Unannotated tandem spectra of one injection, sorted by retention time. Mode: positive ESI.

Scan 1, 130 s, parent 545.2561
{"data": {"344.1806": 12.8,"332.1430": 14.3,"286.1474": 5.4,"263.1073": 5.6,"254.1120": 4.6,"244.1237": 6.3,"235.0899": 6.4,"231.1124": 12.9,"230.1136": 100.0,"229.1562": 5.0,"229.1160": 7.6,"227.1023": 12.1,"215.1384": 4.7,"213.0877": 17.2,"203.0666": 10.5,"201.1225": 5.5,"199.1078": 12.2,"187.1068": 9.1,"185.0916": 8.4,"183.1460": 4.6,"183.1123": 5.4,"175.0707": 6.2,"157.0938": 5.4,"156.0782": 5.0,"133.0597": 4.9,"129.1013": 7.6,"116.0692": 6.4,"86.0946": 8.4}}

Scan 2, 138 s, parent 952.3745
{"data": {"952.3709": 100.0,"916.3503": 23.8,"820.3332": 17.2,"819.3299": 41.6,"801.3229": 23.8,"783.3094": 20.3,"724.2668": 36.4,"675.2756": 17.9,"672.2892": 24.6,"654.2730": 22.2,"589.2441": 27.1,"502.2165": 30.6,"485.2041": 22.9,"484.2016": 48.3,"466.1851": 18.3,"451.1696": 22.8,"373.1750": 28.1,"364.1346": 17.4,"355.1610": 19.9,"344.1382": 18.8,"343.1214": 17.7,"332.1452": 34.3,"300.1188": 22.7,"231.0970": 17.3,"229.1188": 30.5,"201.1233": 33.3,"199.0738": 33.1,"145.0613": 19.3}}

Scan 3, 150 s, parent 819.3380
{"data": {"819.3346": 68.1,"591.2265": 24.2,"571.2314": 29.9,"502.2164": 29.9,"484.2046": 42.9,"456.2107": 19.7,"373.1718": 24.1,"371.1207": 24.5,"355.1606": 56.9,"343.1255": 24.9,"301.1017": 20.5,"300.1169": 18.2,"286.1393": 65.9,"286.1024": 27.4,"274.1031": 20.3,"256.0933": 59.6,"249.1063": 60.9,"231.0987": 29.2,"230.1184": 19.2,"229.1191": 85.2,"217.0803": 26.9,"201.1231": 100.0,"199.0728": 26.4,"189.0853": 24.2,"171.0776": 18.9,"145.0640": 18.0,"136.0743": 25.5,"127.0490": 34.1}}

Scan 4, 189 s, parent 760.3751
{"data": {"646.3135": 18.6,"645.3110": 50.3,"627.3018": 11.1,"617.3134": 9.8,"547.2451": 15.6,"546.2430": 60.4,"532.2256": 10.3,"528.2309": 16.7,"518.2476": 25.8,"510.2226": 5.2,"487.2072": 5.4,"434.1601": 15.9,"433.1589": 100.0,"415.1471": 15.1,"405.1618": 10.5,"372.1773": 15.8,"354.1659": 5.6,"346.1261": 17.1,"304.1152": 20.8,"286.1042": 31.5,"259.0942": 24.4,"243.1350": 8.7,"217.0835": 10.2,"215.1403": 16.6,"213.1616": 5.1,"175.0721": 11.1,"157.0615": 11.0,"116.0702": 5.3}}

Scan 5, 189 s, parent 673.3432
{"data": {"559.2803": 5.3,"558.2787": 16.6,"530.2844": 5.5,"460.2131": 8.5,"459.2101": 34.1,"445.1933": 8.8,"431.2158": 11.1,"400.1718": 3.2,"347.1287": 13.5,"346.1263": 100.0,"328.1141": 4.3,"318.1296": 3.5,"259.0942": 4.0,"243.1353": 8.3,"218.0865": 4.3,"217.0833": 57.8,"215.1399": 15.4,"197.1285": 5.7,"189.0880": 22.9,"185.1661": 4.0,"171.0767": 3.4,"116.0704": 5.8}}

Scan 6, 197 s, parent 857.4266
{"data": {"857.4268": 28.8,"710.3717": 6.7,"645.3347": 9.3,"644.3325": 34.3,"643.3300": 100.0,"612.3071": 6.5,"611.3055": 16.0,"542.2980": 7.1,"541.2981": 25.1,"498.2219": 7.5,"496.2753": 32.3,"468.2838": 9.6,"422.2381": 5.8,"417.2119": 5.7,"416.1304": 6.1,"398.2116": 9.7,"397.2079": 48.6,"369.2129": 20.2,"330.2016": 15.9,"285.1261": 8.7,"284.1243": 66.0,"256.1293": 6.6,"245.1133": 5.8,"243.1316": 6.1,"230.1128": 14.6,"212.1022": 16.8,"211.1451": 6.2,"155.0810": 10.7}}

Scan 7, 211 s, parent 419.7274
{"data": {"400.2040": 7.6,"399.2048": 27.7,"366.2205": 6.1,"365.2161": 12.2,"338.2241": 12.1,"337.2234": 46.3,"302.1497": 11.4,"269.1573": 6.2,"257.1260": 6.8,"252.1344": 27.6,"251.1497": 7.4,"245.1288": 30.4,"240.1720": 22.7,"231.1154": 13.0,"230.1141": 79.6,"224.1390": 9.2,"218.1375": 14.6,"217.1336": 65.6,"213.0877": 35.2,"184.1528": 10.7,"183.1496": 65.1,"156.0841": 8.6,"155.0815": 100.0,"138.1287": 12.2,"133.0613": 14.6,"129.1001": 7.6,"127.0862": 18.5,"120.0810": 13.0}}

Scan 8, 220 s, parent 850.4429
{"data": {"850.4449": 100.0,"847.4392": 10.1,"622.3434": 29.0,"621.3370": 70.5,"606.3226": 10.9,"594.3374": 15.1,"593.3434": 29.3,"496.2842": 8.8,"480.2610": 9.7,"440.2460": 16.6,"412.2069": 9.4,"411.2021": 32.9,"377.2185": 16.7,"354.1771": 8.5,"349.2216": 13.6,"264.1346": 14.8,"258.1330": 9.2,"257.1283": 85.5,"245.1250": 11.8,"244.1297": 10.0,"230.1127": 61.3,"229.1327": 42.2,"217.1340": 11.2,"213.1241": 10.1,"212.1001": 8.3,"211.1460": 8.6,"201.1377": 41.8,"132.0811": 10.2}}

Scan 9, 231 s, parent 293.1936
{"data": {"257.1168": 15.2,"249.1141": 11.9,"248.1180": 47.2,"239.1066": 9.0,"231.1098": 11.9,"230.1059": 97.0,"223.1261": 7.1,"213.0975": 13.3,"212.0961": 100.0,"207.0934": 8.3,"202.1238": 9.2,"195.0845": 8.1,"194.1162": 7.1,"194.0853": 49.2,"193.1205": 19.6,"189.0802": 7.0,"186.1302": 7.2,"175.0623": 11.1,"171.0713": 14.9,"157.0597": 8.7,"157.0552": 7.8,"155.0538": 6.9,"153.0585": 9.2,"140.0386": 7.4,"139.0438": 9.4,"138.1389": 8.5,"110.0710": 9.0,"84.0806": 9.7}}

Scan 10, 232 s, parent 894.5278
{"data": {"894.5269": 100.0,"781.4695": 10.1,"780.4666": 41.5,"779.4650": 98.9,"751.4695": 10.2,"682.4021": 8.0,"681.3975": 46.9,"680.3964": 95.7,"653.4032": 8.7,"652.3992": 16.9,"582.3277": 7.0,"581.3281": 28.9,"568.3159": 23.2,"567.3121": 60.5,"549.2980": 7.0,"539.3158": 10.9,"469.2465": 11.7,"468.2451": 46.8,"439.2709": 10.4,"438.2704": 19.0,"410.2773": 9.5,"340.2062": 9.4,"339.2009": 34.5,"326.1904": 7.5,"325.1868": 25.8,"226.1182": 24.0,"197.1285": 12.2,"101.0704": 14.6}}

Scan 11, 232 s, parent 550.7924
{"data": {"399.2025": 10.6,"366.2228": 6.6,"365.2169": 22.2,"342.1827": 4.4,"338.2243": 12.8,"337.2217": 40.8,"263.1388": 7.1,"252.1341": 17.1,"245.1279": 16.8,"240.1695": 10.8,"236.1427": 4.8,"235.1425": 21.3,"231.1173": 10.9,"230.1131": 100.0,"229.1544": 4.1,"217.1334": 18.9,"213.0869": 16.7,"211.1436": 5.6,"197.1261": 4.9,"184.1506": 4.2,"183.1487": 36.8,"156.0842": 4.1,"155.0804": 32.6,"137.0773": 5.7,"136.0755": 32.6,"133.0604": 8.9,"120.0801": 6.3,"116.0703": 9.1}}

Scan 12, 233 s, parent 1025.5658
{"data": {"1025.5641": 58.9,"829.4334": 13.3,"828.4296": 48.9,"827.4279": 100.0,"783.4673": 3.6,"782.4640": 18.0,"781.4587": 37.4,"730.3730": 3.0,"682.3918": 5.1,"654.3992": 4.2,"653.4006": 7.1,"584.3250": 16.0,"583.3234": 32.7,"555.3305": 3.9,"486.2663": 4.0,"472.2932": 4.4,"456.2650": 3.4,"455.2640": 8.1,"427.2674": 4.9,"373.1697": 6.3,"356.1469": 5.5,"355.1596": 7.8,"343.1842": 3.0,"342.1806": 11.9,"245.1134": 12.5,"199.1436": 4.3}}

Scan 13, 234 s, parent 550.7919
{"data": {"399.2027": 10.3,"366.2193": 4.4,"365.2174": 23.3,"342.1797": 4.3,"338.2247": 9.6,"337.2223": 38.7,"263.1374": 10.1,"252.1336": 20.0,"245.1286": 12.3,"240.1717": 9.1,"236.1457": 4.7,"235.1429": 24.0,"231.1168": 9.7,"230.1130": 100.0,"218.1369": 4.1,"217.1339": 25.8,"213.0861": 21.6,"212.1036": 3.7,"211.1427": 6.0,"197.1273": 4.4,"183.1492": 26.1,"156.0840": 3.9,"155.0808": 32.5,"136.0751": 34.8,"133.0600": 4.7,"127.0863": 4.0,"120.0790": 3.7,"116.0700": 5.6}}

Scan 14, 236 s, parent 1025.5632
{"data": {"1025.5648": 83.8,"829.4317": 11.7,"828.5489": 8.2,"828.4293": 58.1,"827.4279": 100.0,"783.4681": 7.7,"782.4578": 21.2,"781.4603": 39.9,"683.3964": 10.2,"682.3892": 21.2,"654.3997": 8.3,"653.4006": 11.7,"584.3184": 15.5,"583.3212": 38.6,"555.3284": 14.6,"554.3273": 7.3,"456.2702": 10.8,"455.2676": 18.4,"441.2455": 8.0,"373.1661": 13.4,"356.1775": 6.0,"355.1648": 9.6,"342.1806": 16.5,"341.1742": 6.4,"312.1942": 6.1,"244.1264": 6.0,"229.1158": 6.2,"215.1375": 6.4}}

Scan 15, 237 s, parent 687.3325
{"data": {"632.8118": 9.7,"534.2203": 20.7,"440.2496": 16.0,"428.2118": 19.1,"343.1976": 7.1,"331.1660": 6.8,"312.1156": 7.8,"309.1438": 12.2,"302.1481": 14.4,"288.1201": 8.5,"269.1062": 7.3,"254.1012": 6.9,"235.1109": 11.2,"230.1572": 13.0,"230.1080": 8.8,"229.1545": 100.0,"217.0819": 24.2,"215.1399": 7.7,"213.1183": 9.1,"212.1020": 19.8,"200.1393": 7.6,"195.1136": 7.8,"189.0869": 16.9,"185.0916": 12.8,"183.1482": 21.7,"167.0808": 6.7,"120.0806": 16.1,"116.0700": 16.0}}

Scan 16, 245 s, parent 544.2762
{"data": {"399.2753": 12.0,"282.0878": 15.5,"264.1432": 10.8,"263.1382": 100.0,"254.0966": 13.0,"244.1254": 10.9,"235.1117": 15.0,"229.1551": 15.0,"229.0983": 33.6,"217.1333": 13.5,"212.1432": 12.9,"203.1017": 11.1,"197.1289": 13.4,"195.1120": 11.0,"188.0681": 16.0,"186.1246": 12.0,"185.1015": 11.6,"184.0731": 39.1,"183.1499": 13.2,"171.0804": 11.4,"167.0909": 11.4,"166.0857": 20.0,"155.0815": 14.6,"141.0651": 14.9,"129.1033": 19.8,"120.0796": 15.6,"116.0707": 28.1,"110.0708": 18.7}}

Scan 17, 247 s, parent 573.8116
{"data": {"508.2428": 12.3,"494.2206": 7.4,"476.2525": 8.8,"475.7449": 23.1,"475.2450": 56.2,"474.7417": 100.0,"461.2360": 8.0,"455.2716": 8.5,"427.2157": 9.8,"426.7203": 18.5,"426.2159": 39.2,"425.2098": 19.2,"366.1603": 8.3,"358.2119": 6.0,"344.1813": 12.7,"342.1806": 7.6,"246.1343": 8.1,"245.1281": 10.4,"217.1335": 16.7,"213.1206": 5.9,"199.1443": 21.4,"199.1081": 6.4,"197.1316": 6.3,"172.1537": 6.2,"171.1488": 74.6,"155.0844": 5.9,"126.0539": 7.2,"120.0799": 12.0}}

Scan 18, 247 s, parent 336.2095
{"data": {"314.1820": 12.7,"271.0707": 10.1,"263.1361": 20.4,"245.1672": 20.4,"245.1254": 15.1,"238.1227": 11.8,"217.1340": 25.1,"213.1568": 16.8,"211.1423": 10.1,"199.1454": 19.8,"197.1362": 13.2,"195.1138": 17.1,"185.1628": 17.7,"171.1484": 43.3,"169.1376": 22.3,"142.1178": 12.1,"135.1029": 16.7,"126.0551": 23.5,"121.0855": 14.4,"120.0809": 100.0,"111.0914": 10.5,"110.0711": 45.8,"107.0619": 11.5,"103.0528": 23.2,"98.0589": 39.7,"91.0526": 17.0,"87.0972": 13.3,"86.0974": 11.8}}

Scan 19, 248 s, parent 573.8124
{"data": {"508.2379": 15.9,"480.2589": 11.3,"475.7513": 29.7,"475.2433": 68.1,"474.7423": 100.0,"461.2386": 15.5,"426.7161": 16.6,"426.2158": 37.6,"425.7086": 12.3,"425.2090": 9.9,"342.1815": 16.9,"263.1396": 17.0,"261.1623": 11.1,"231.0961": 10.2,"229.1539": 10.7,"227.1090": 11.1,"217.1341": 34.6,"213.1217": 10.2,"199.1440": 30.4,"199.1064": 10.1,"195.1159": 9.8,"187.1095": 12.0,"183.1496": 13.0,"172.1519": 16.0,"171.1492": 86.6,"167.1187": 14.4,"120.0806": 21.2,"116.0699": 22.3}}

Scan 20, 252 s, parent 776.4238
{"data": {"774.3774": 7.3,"725.4189": 19.4,"707.4080": 9.7,"626.3518": 12.5,"583.3220": 20.8,"555.3334": 8.9,"527.2804": 9.8,"496.3108": 9.1,"486.2668": 12.1,"472.2901": 8.9,"455.2629": 19.1,"427.2719": 11.3,"367.2654": 8.0,"358.2104": 7.0,"355.1563": 8.7,"342.1812": 10.7,"331.1622": 12.1,"326.2118": 7.6,"297.2000": 7.4,"296.1965": 16.2,"263.1375": 8.4,"246.1157": 15.4,"245.1136": 100.0,"244.1285": 6.8,"230.1132": 30.0,"212.1001": 8.2,"197.1287": 15.6,"126.0538": 8.0}}

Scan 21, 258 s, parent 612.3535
{"data": {"583.3243": 60.5,"555.3253": 16.3,"472.2921": 33.4,"456.2697": 18.6,"455.2628": 54.7,"358.2103": 38.1,"345.1853": 24.8,"344.1822": 60.4,"342.1784": 34.4,"247.1297": 36.7,"246.1324": 16.5,"245.1206": 21.6,"229.1172": 20.6,"227.1019": 66.7,"217.1327": 30.7,"215.1388": 18.7,"209.0919": 18.2,"201.1184": 21.3,"199.1442": 100.0,"199.1089": 32.9,"197.1249": 16.5,"195.1118": 23.1,"175.0853": 17.8,"171.1497": 74.5,"129.1031": 22.4,"120.0808": 21.5,"116.0729": 22.4,"84.0461": 18.7}}

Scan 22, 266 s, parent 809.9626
{"data": {"674.4066": 9.6,"652.8033": 8.9,"639.3495": 8.4,"636.3777": 8.1,"621.3129": 7.9,"537.2955": 13.5,"400.6726": 7.6,"383.2204": 7.6,"372.9663": 11.7,"362.1912": 10.5,"361.1913": 39.5,"360.1920": 100.0,"326.2083": 10.2,"314.1668": 9.9,"308.1998": 14.2,"264.1458": 8.4,"263.1397": 63.3,"230.1107": 8.9,"229.1544": 10.1,"215.1383": 10.5,"213.1546": 8.0,"213.1235": 12.9,"201.1163": 9.3,"200.1396": 14.7,"195.1101": 8.9,"187.1078": 10.7,"159.0922": 11.2,"116.0720": 10.2}}

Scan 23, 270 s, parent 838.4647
{"data": {"827.4279": 12.6,"674.3185": 7.7,"653.3531": 10.1,"638.3496": 8.5,"625.3580": 9.5,"595.3163": 7.6,"583.3186": 17.2,"555.3187": 10.1,"455.2668": 9.0,"453.2435": 13.7,"355.1566": 10.3,"344.1879": 10.8,"342.1807": 9.5,"340.1589": 14.6,"296.1938": 18.1,"246.1173": 10.1,"245.1117": 100.0,"244.1295": 11.8,"242.1482": 9.1,"230.1118": 14.4,"229.1560": 14.6,"226.1203": 11.6,"197.1286": 10.7,"195.1103": 7.4,"148.0585": 9.5,"147.0744": 8.4,"120.0788": 11.6,"86.0967": 10.7}}

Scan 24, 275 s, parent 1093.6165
{"data": {"1033.6136": 6.2,"1032.6074": 12.4,"928.5056": 11.2,"927.5001": 21.9,"926.4983": 36.1,"909.4689": 7.0,"866.4731": 6.3,"865.4768": 8.9,"638.3503": 6.9,"584.3256": 16.8,"583.3220": 51.0,"555.3259": 7.0,"472.2372": 8.8,"455.2610": 5.4,"409.2362": 5.4,"346.1845": 7.4,"345.1849": 22.8,"344.1806": 100.0,"342.1828": 10.3,"326.1743": 7.3,"308.1960": 5.8,"247.1311": 8.1,"230.1147": 6.0,"229.1202": 6.4,"228.1057": 6.0,"227.1032": 24.8,"200.1355": 7.7,"199.1057": 7.9}}

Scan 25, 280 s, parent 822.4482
{"data": {"731.3607": 23.0,"718.3804": 22.6,"669.4046": 23.0,"585.3466": 27.5,"473.2362": 51.0,"472.2356": 84.9,"456.2479": 29.9,"438.2311": 26.4,"327.1707": 27.3,"326.1738": 29.0,"298.1732": 31.4,"286.1436": 21.5,"284.2008": 24.9,"270.1803": 24.9,"263.1402": 30.1,"246.1469": 36.4,"245.1102": 22.8,"241.1571": 24.1,"235.1468": 24.3,"228.1072": 28.2,"227.1034": 100.0,"201.1238": 24.3,"199.1063": 39.0,"197.1279": 25.4,"172.1126": 28.1,"171.1136": 63.8,"147.0772": 68.2,"129.1015": 23.2}}

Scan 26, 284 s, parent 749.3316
{"data": {"694.1816": 9.8,"621.5958": 8.9,"583.3328": 9.2,"507.2599": 12.4,"487.1954": 8.7,"461.0244": 8.5,"430.2290": 9.0,"421.1408": 8.5,"344.1440": 8.0,"341.1328": 9.8,"340.1270": 35.5,"283.0814": 8.5,"266.1583": 8.7,"264.1433": 17.5,"263.1391": 100.0,"229.1619": 8.1,"218.1356": 11.0,"217.1338": 48.0,"211.1416": 13.7,"197.1288": 8.1,"184.0748": 12.1,"182.0905": 8.2,"166.0902": 10.8,"158.0560": 8.3,"134.0692": 9.0,"116.0711": 12.8,"86.0919": 9.2,"84.0413": 8.7}}

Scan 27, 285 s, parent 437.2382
{"data": {"437.2360": 100.0,"388.0807": 9.8,"365.1501": 9.8,"339.0081": 10.1,"337.1843": 10.6,"323.2421": 8.8,"317.3155": 10.0,"315.6676": 10.7,"309.1258": 10.2,"287.0786": 10.3,"276.0652": 8.3,"251.1346": 8.2,"249.1404": 9.7,"242.0731": 8.3,"233.9801": 9.1,"232.0715": 8.4,"228.1696": 8.6,"216.1389": 9.6,"215.0852": 8.2,"197.1334": 8.6,"160.9834": 8.2,"133.0630": 16.6,"130.0965": 8.8,"130.0489": 8.2,"120.0839": 8.2,"116.0697": 12.9,"110.0699": 8.4,"87.0787": 12.3}}

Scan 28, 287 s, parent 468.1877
{"data": {"468.1853": 55.3,"380.1720": 6.7,"353.1204": 8.5,"326.1312": 10.0,"325.9709": 5.9,"325.1291": 100.0,"302.1235": 7.0,"258.0555": 11.1,"257.0656": 26.7,"247.0873": 6.0,"241.0678": 7.6,"240.0415": 10.3,"236.1713": 5.9,"235.1193": 21.4,"233.1897": 22.2,"231.1241": 11.0,"229.0732": 19.2,"215.1375": 7.0,"212.1263": 33.3,"181.1042": 6.9,"161.0480": 10.3,"146.0354": 6.1,"124.0754": 6.7,"116.0699": 24.4,"110.0682": 7.9,"102.0901": 16.7,"96.0133": 8.9,"95.0114": 27.5}}

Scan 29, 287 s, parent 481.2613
{"data": {"481.2625": 100.0,"444.6673": 12.7,"394.6831": 9.8,"379.2036": 9.7,"367.1082": 10.4,"363.8555": 10.1,"341.1341": 10.1,"333.0649": 10.1,"328.2395": 11.8,"314.6582": 10.1,"302.1165": 12.7,"289.0437": 9.7,"269.0718": 13.5,"263.1089": 11.3,"255.1352": 10.5,"241.1075": 10.4,"236.1683": 9.7,"223.0639": 10.1,"223.0372": 11.1,"207.1199": 15.6,"188.0711": 14.5,"166.0593": 9.5,"158.0857": 17.6,"156.0307": 9.7,"115.0525": 9.5,"110.0721": 10.1,"87.0416": 10.4,"84.0814": 10.1}}

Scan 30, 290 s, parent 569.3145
{"data": {"569.3138": 100.0,"558.2317": 13.6,"538.1454": 13.8,"522.5541": 14.4,"466.5720": 14.9,"447.3202": 18.9,"397.7113": 15.7,"385.0592": 13.2,"382.1336": 16.8,"381.1309": 41.2,"369.1893": 30.2,"358.7131": 14.9,"356.1389": 14.2,"355.1865": 14.4,"313.1956": 14.2,"311.1804": 13.2,"269.1075": 13.2,"260.0738": 14.6,"254.0620": 15.1,"194.0558": 21.5,"162.0797": 13.6,"147.0800": 13.4,"140.0919": 14.9,"132.1118": 17.6,"129.1018": 14.6,"121.0868": 14.4,"116.0717": 25.5,"84.0449": 16.1}}

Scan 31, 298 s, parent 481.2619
{"data": {"481.2615": 100.0,"430.1998": 8.8,"411.6614": 9.8,"373.1775": 8.5,"324.0465": 8.3,"320.9729": 8.7,"319.1060": 8.8,"300.0435": 8.9,"285.0344": 9.2,"271.0513": 14.9,"268.1059": 8.5,"240.1161": 10.4,"221.0880": 8.7,"198.1197": 9.5,"193.0547": 9.5,"191.1207": 8.2,"191.0877": 8.9,"188.0689": 15.8,"162.1050": 9.2,"158.9595": 8.5,"138.0642": 10.3,"120.0751": 8.8,"117.0687": 8.9,"113.0696": 8.7,"112.8710": 8.3,"110.0739": 9.5,"107.0825": 8.4,"82.0486": 8.9}}

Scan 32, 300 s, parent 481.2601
{"data": {"481.2619": 100.0,"464.3718": 7.0,"453.1067": 6.7,"395.1608": 6.9,"392.2343": 6.4,"373.6805": 7.9,"352.1526": 6.7,"297.1272": 6.8,"294.9315": 7.0,"276.1045": 6.8,"275.1112": 6.5,"261.1262": 7.2,"251.1469": 8.0,"237.1926": 7.1,"234.9276": 6.8,"233.1901": 9.7,"220.0959": 6.6,"213.1245": 9.9,"211.0437": 6.4,"209.0984": 10.3,"192.9165": 6.8,"148.1160": 6.9,"139.0914": 6.3,"129.1014": 6.7,"119.0481": 8.8,"110.0713": 15.2,"98.9749": 6.4,"76.0096": 6.5}}

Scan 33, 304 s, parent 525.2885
{"data": {"525.2874": 100.0,"523.3087": 10.6,"523.2723": 12.5,"523.2360": 14.7,"472.2224": 12.8,"471.7387": 12.1,"467.1863": 12.2,"463.2034": 14.4,"441.2533": 10.3,"430.0596": 10.3,"424.1481": 11.9,"332.1041": 11.0,"329.1331": 10.6,"318.1798": 10.2,"303.1400": 11.0,"301.1431": 12.1,"298.1459": 9.9,"291.1919": 12.1,"291.0800": 9.9,"288.0087": 10.3,"244.1402": 10.2,"232.0986": 14.1,"223.1113": 10.8,"197.1284": 10.5,"129.0985": 16.9,"107.0475": 10.2,"101.1063": 11.5,"91.0518": 10.2}}

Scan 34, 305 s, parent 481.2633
{"data": {"481.2625": 100.0,"466.9801": 9.7,"439.3638": 8.9,"419.9827": 9.7,"402.1780": 9.5,"360.6887": 8.6,"351.1225": 10.5,"341.2478": 9.9,"330.9966": 8.6,"327.4080": 8.6,"302.0681": 9.1,"297.0691": 9.7,"281.0980": 9.5,"269.9332": 9.1,"269.0326": 10.7,"248.0944": 9.5,"243.2155": 9.2,"233.1922": 10.0,"199.0245": 8.7,"186.1103": 11.4,"174.9222": 13.8,"158.0834": 13.4,"147.1186": 10.1,"130.0737": 11.1,"120.0784": 11.1,"100.0776": 10.0,"95.0689": 9.2,"84.9604": 8.9}}

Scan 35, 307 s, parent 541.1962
{"data": {"539.2695": 54.1,"523.1805": 43.1,"494.2180": 18.5,"481.2567": 19.3,"470.4750": 19.8,"467.1552": 36.8,"467.1250": 31.0,"462.9856": 25.9,"412.0994": 32.7,"411.0970": 100.0,"407.2009": 19.3,"387.1973": 33.8,"369.1822": 35.8,"355.0290": 28.9,"331.1276": 52.3,"313.1201": 39.8,"304.0234": 18.3,"299.1580": 20.6,"231.0800": 39.1,"213.1915": 18.5,"199.0358": 32.5,"181.0256": 88.8,"176.0283": 18.5,"175.0145": 36.3,"141.0654": 18.3,"116.0697": 19.3,"98.9849": 21.8,"83.0521": 21.3}}

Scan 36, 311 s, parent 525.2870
{"data": {"525.2848": 100.0,"441.0279": 9.3,"404.0099": 11.2,"386.2148": 9.7,"383.1699": 9.6,"380.0556": 10.7,"359.0559": 9.4,"346.1602": 9.3,"343.0826": 10.0,"338.1045": 9.7,"331.1485": 9.8,"303.9816": 10.3,"302.6730": 10.7,"296.9938": 9.8,"237.9249": 10.3,"229.0711": 11.5,"226.1173": 10.5,"213.0503": 9.7,"211.1430": 9.3,"211.0490": 10.8,"204.1298": 10.7,"185.0633": 12.1,"181.1309": 9.7,"134.8505": 9.8,"133.0927": 11.5,"118.0893": 14.1,"106.0319": 10.1,"86.0965": 9.1}}

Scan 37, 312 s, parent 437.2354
{"data": {"437.2340": 100.0,"416.3083": 13.0,"414.1817": 15.3,"380.2128": 18.8,"376.2135": 17.4,"353.1929": 12.7,"347.7042": 12.7,"339.2142": 14.1,"308.1455": 13.9,"301.1353": 12.1,"284.0352": 11.8,"277.1447": 13.6,"251.0967": 11.8,"234.1360": 13.0,"233.1810": 13.4,"203.0917": 13.2,"202.1127": 12.5,"194.0835": 13.4,"187.0653": 13.6,"179.0343": 11.8,"177.0168": 13.2,"172.0931": 19.2,"148.9106": 14.3,"130.0715": 13.9,"129.1038": 20.6,"120.0791": 19.7,"111.0789": 12.3,"102.0560": 11.8}}

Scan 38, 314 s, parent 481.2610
{"data": {"481.2611": 100.0,"462.7884": 7.7,"420.3004": 8.4,"406.2584": 7.0,"404.3895": 7.4,"378.8513": 8.1,"349.8980": 7.2,"348.0117": 7.3,"332.1179": 7.1,"313.1929": 8.1,"311.6855": 7.1,"303.0880": 7.4,"277.8911": 7.2,"277.1381": 7.0,"254.1005": 9.7,"239.0914": 7.6,"237.0916": 7.0,"227.9862": 7.4,"226.0738": 7.8,"220.1294": 7.3,"212.1217": 7.8,"185.0497": 7.4,"172.0976": 20.5,"132.0787": 10.9,"129.0533": 7.2,"123.1164": 7.7,"110.0671": 8.2,"100.0378": 7.6}}

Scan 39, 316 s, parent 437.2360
{"data": {"437.2356": 100.0,"359.1161": 10.0,"354.0749": 9.3,"331.2135": 20.3,"320.1934": 10.1,"302.1821": 9.0,"301.7572": 9.7,"280.1523": 9.2,"276.1244": 9.9,"273.0939": 9.9,"261.1092": 10.9,"237.1467": 11.4,"236.0704": 9.6,"233.1896": 22.0,"213.0898": 9.0,"211.0085": 9.3,"200.1365": 10.1,"197.0830": 9.3,"188.1234": 9.4,"188.0774": 12.3,"185.0714": 9.9,"181.0907": 9.9,"176.8149": 9.4,"158.0884": 9.3,"148.1233": 10.7,"145.0979": 10.0,"139.0985": 10.4,"84.0467": 11.4}}

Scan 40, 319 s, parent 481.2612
{"data": {"481.2626": 100.0,"459.0501": 5.8,"421.1282": 7.4,"394.7423": 6.8,"359.1388": 6.3,"348.1305": 7.5,"329.1042": 6.0,"318.0699": 7.3,"308.2455": 6.5,"278.0569": 6.1,"273.0775": 6.0,"269.1575": 6.4,"261.1071": 6.6,"257.1871": 5.8,"253.0597": 6.1,"252.0456": 7.4,"251.1754": 6.0,"238.1273": 7.1,"238.0921": 5.9,"230.1192": 6.0,"221.0732": 8.3,"203.1455": 8.7,"197.1026": 5.9,"186.1140": 6.0,"180.1637": 6.6,"172.1006": 9.8,"125.0628": 6.2,"102.0921": 7.0}}

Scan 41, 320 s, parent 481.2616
{"data": {"481.2611": 100.0,"420.7859": 6.5,"416.8359": 5.8,"415.9679": 5.9,"406.2402": 7.1,"403.8424": 7.7,"371.9040": 7.6,"367.0471": 6.7,"304.0789": 5.8,"282.1023": 5.8,"280.0527": 6.2,"255.1131": 6.9,"253.1263": 5.7,"249.0473": 5.8,"234.8750": 6.2,"226.0965": 5.8,"222.9482": 6.4,"221.0970": 5.7,"204.0022": 5.9,"203.1173": 6.0,"197.1027": 8.8,"188.0697": 9.5,"177.1298": 6.5,"175.0749": 6.9,"171.1362": 6.2,"156.1699": 5.9,"112.0931": 7.4,"84.0451": 6.1}}

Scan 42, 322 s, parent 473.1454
{"data": {"473.1436": 71.7,"458.2160": 12.8,"453.2934": 13.4,"451.4290": 16.4,"430.3361": 18.2,"423.2302": 13.4,"409.2354": 14.2,"409.1726": 100.0,"359.9757": 14.2,"321.2010": 13.6,"310.0787": 13.0,"288.0629": 14.2,"266.1323": 13.6,"265.1021": 12.8,"260.9530": 15.0,"231.1246": 13.6,"231.0581": 13.0,"228.1635": 14.4,"213.0667": 12.8,"184.0284": 12.6,"181.0294": 13.0,"172.0972": 13.2,"166.1234": 13.6,"145.0980": 15.8,"139.0845": 13.0,"133.0928": 12.8,"120.0797": 14.6,"84.0785": 16.6}}

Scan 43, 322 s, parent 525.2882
{"data": {"525.2912": 100.0,"523.2772": 7.6,"448.2754": 7.3,"431.1488": 8.1,"428.6841": 7.7,"390.9536": 6.9,"385.1414": 12.4,"314.0344": 7.3,"307.1542": 8.0,"305.0132": 6.8,"293.0879": 6.8,"270.0313": 6.9,"257.0757": 10.1,"245.0653": 6.8,"242.9801": 6.9,"233.9436": 7.4,"231.0763": 8.6,"196.0742": 6.8,"194.0780": 9.0,"186.9693": 7.3,"186.1057": 6.8,"181.0534": 8.3,"176.0731": 6.9,"170.0198": 10.0,"148.1935": 6.8,"130.0874": 7.7,"96.0815": 8.2,"85.0300": 8.5}}

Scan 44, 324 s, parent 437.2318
{"data": {"437.2351": 100.0,"360.2245": 9.3,"358.1224": 8.1,"347.6893": 7.5,"342.9612": 8.4,"313.2064": 8.0,"286.1732": 8.0,"283.0745": 7.5,"280.1604": 8.8,"262.1227": 7.5,"236.8683": 7.6,"234.9987": 8.7,"234.1959": 12.7,"233.1908": 39.9,"223.1678": 7.5,"220.0518": 8.5,"212.0899": 9.0,"189.0803": 9.4,"189.0379": 7.6,"177.0556": 17.2,"165.0516": 14.7,"134.8553": 7.8,"132.9620": 8.2,"130.1034": 8.6,"130.0692": 7.5,"121.0803": 7.5,"120.0806": 8.2,"84.8834": 8.2}}

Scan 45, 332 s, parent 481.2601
{"data": {"481.2613": 100.0,"376.1941": 7.8,"305.1403": 7.6,"303.1391": 6.8,"295.1229": 6.6,"287.0245": 7.3,"276.9409": 6.8,"265.0372": 6.6,"263.1410": 7.1,"249.0659": 6.7,"224.9929": 7.8,"221.1471": 6.7,"213.1275": 7.0,"212.0985": 6.6,"209.9329": 6.7,"208.1080": 6.7,"205.1611": 7.6,"198.0498": 7.1,"197.1307": 8.1,"187.9980": 7.1,"181.0453": 7.2,"176.9815": 7.0,"172.0981": 10.1,"170.0327": 6.9,"153.9914": 6.6,"147.0897": 6.7,"94.0483": 6.6,"84.0831": 8.4}}

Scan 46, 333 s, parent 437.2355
{"data": {"437.2346": 100.0,"393.2130": 10.8,"373.3159": 9.5,"364.0680": 10.3,"345.7019": 9.0,"324.8594": 7.8,"298.1001": 11.2,"285.9480": 7.5,"272.9529": 9.1,"272.1456": 7.7,"263.2056": 7.5,"263.0767": 8.0,"260.0836": 7.4,"257.1087": 11.9,"256.1141": 8.4,"254.1044": 8.8,"243.1003": 7.5,"233.1841": 9.4,"231.1246": 8.7,"206.9369": 7.5,"182.9440": 9.1,"172.1075": 7.7,"170.9958": 7.8,"140.0779": 8.9,"124.0380": 7.4,"120.0828": 13.9,"110.0714": 13.1,"97.9958": 7.7}}

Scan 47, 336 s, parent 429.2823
{"data": {"429.2817": 100.0,"398.9754": 10.7,"387.2336": 9.1,"368.1496": 6.9,"326.1804": 10.6,"312.0612": 7.6,"289.1569": 7.1,"279.0621": 10.5,"260.0514": 8.4,"255.0494": 7.4,"254.1074": 8.0,"232.1349": 7.2,"220.9698": 7.4,"211.1501": 7.8,"198.0694": 7.4,"192.9608": 7.9,"192.1030": 7.5,"173.0789": 7.1,"172.0936": 9.9,"169.0078": 7.5,"141.1023": 11.3,"141.0016": 7.1,"130.0842": 12.3,"124.0379": 6.8,"116.0032": 6.7,"113.0590": 6.7,"107.0640": 8.3,"88.0515": 8.3}}

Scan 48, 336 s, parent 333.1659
{"data": {"333.1661": 100.0,"331.2106": 18.2,"313.0769": 10.9,"300.2054": 10.9,"297.1034": 10.9,"289.1042": 16.1,"287.1997": 10.8,"286.1126": 12.0,"279.0522": 11.6,"277.0994": 19.0,"277.0005": 14.5,"263.1668": 11.8,"262.7542": 11.3,"258.0358": 13.2,"256.0663": 11.3,"234.1898": 11.3,"224.9471": 13.0,"219.1122": 10.9,"202.0045": 11.6,"198.0582": 11.1,"197.0970": 12.7,"175.0747": 19.0,"172.0395": 11.8,"171.0295": 15.5,"167.0855": 14.8,"163.1723": 10.9,"161.0993": 10.8,"86.0946": 13.4}}

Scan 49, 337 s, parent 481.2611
{"data": {"481.2615": 100.0,"467.7278": 7.6,"466.2587": 7.2,"453.3059": 7.6,"435.2074": 7.9,"352.0730": 6.8,"342.0193": 7.4,"333.1664": 7.9,"319.0421": 6.2,"285.1250": 11.9,"280.0925": 6.3,"275.1542": 6.6,"273.0940": 6.2,"254.0974": 11.5,"231.0838": 6.4,"209.0297": 6.1,"206.7767": 6.3,"202.0420": 8.1,"193.0519": 6.1,"188.9422": 6.2,"186.1113": 6.3,"173.0920": 6.1,"172.0972": 17.9,"156.0083": 6.6,"140.8270": 6.2,"129.1075": 9.0,"95.0869": 6.8,"84.0431": 8.3}}

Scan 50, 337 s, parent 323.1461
{"data": {"323.1459": 100.0,"318.1091": 9.0,"309.0337": 9.6,"308.0300": 34.6,"290.0263": 13.2,"278.0238": 25.8,"267.1263": 9.7,"260.0115": 37.1,"256.1173": 10.1,"251.1242": 31.2,"248.0090": 10.9,"225.0247": 10.4,"223.0936": 8.6,"215.0924": 13.7,"192.1114": 8.4,"183.1188": 10.9,"179.0290": 9.0,"174.0925": 8.5,"172.9012": 8.6,"164.0368": 9.4,"159.0046": 8.6,"151.1874": 8.6,"145.1123": 9.0,"130.0942": 8.6,"112.9450": 9.4,"109.1038": 9.1,"105.0690": 8.9,"84.9586": 10.9}}

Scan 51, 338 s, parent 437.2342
{"data": {"437.2340": 100.0,"418.2412": 8.0,"404.2219": 9.9,"384.4474": 8.0,"381.1691": 8.9,"367.0971": 8.1,"357.1243": 8.4,"355.0259": 8.5,"323.9966": 9.4,"315.1786": 11.1,"305.0189": 9.1,"292.1392": 8.8,"288.1000": 8.2,"276.0322": 10.1,"273.1795": 8.1,"248.1055": 8.2,"227.0365": 8.0,"212.1394": 8.8,"201.8783": 9.3,"194.0975": 7.9,"193.0962": 8.2,"189.1617": 7.9,"185.1526": 9.3,"149.0927": 8.1,"136.0791": 10.1,"131.0869": 8.1,"110.0681": 9.5,"87.0472": 11.9}}

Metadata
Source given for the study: environmental samples
Mass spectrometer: maXis
Preparation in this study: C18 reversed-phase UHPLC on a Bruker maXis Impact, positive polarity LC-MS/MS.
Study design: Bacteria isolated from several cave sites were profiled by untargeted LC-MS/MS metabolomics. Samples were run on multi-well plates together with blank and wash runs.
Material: bacterial isolate
Setting: cave
Study: Cave Bacteria Metabolic Profiling
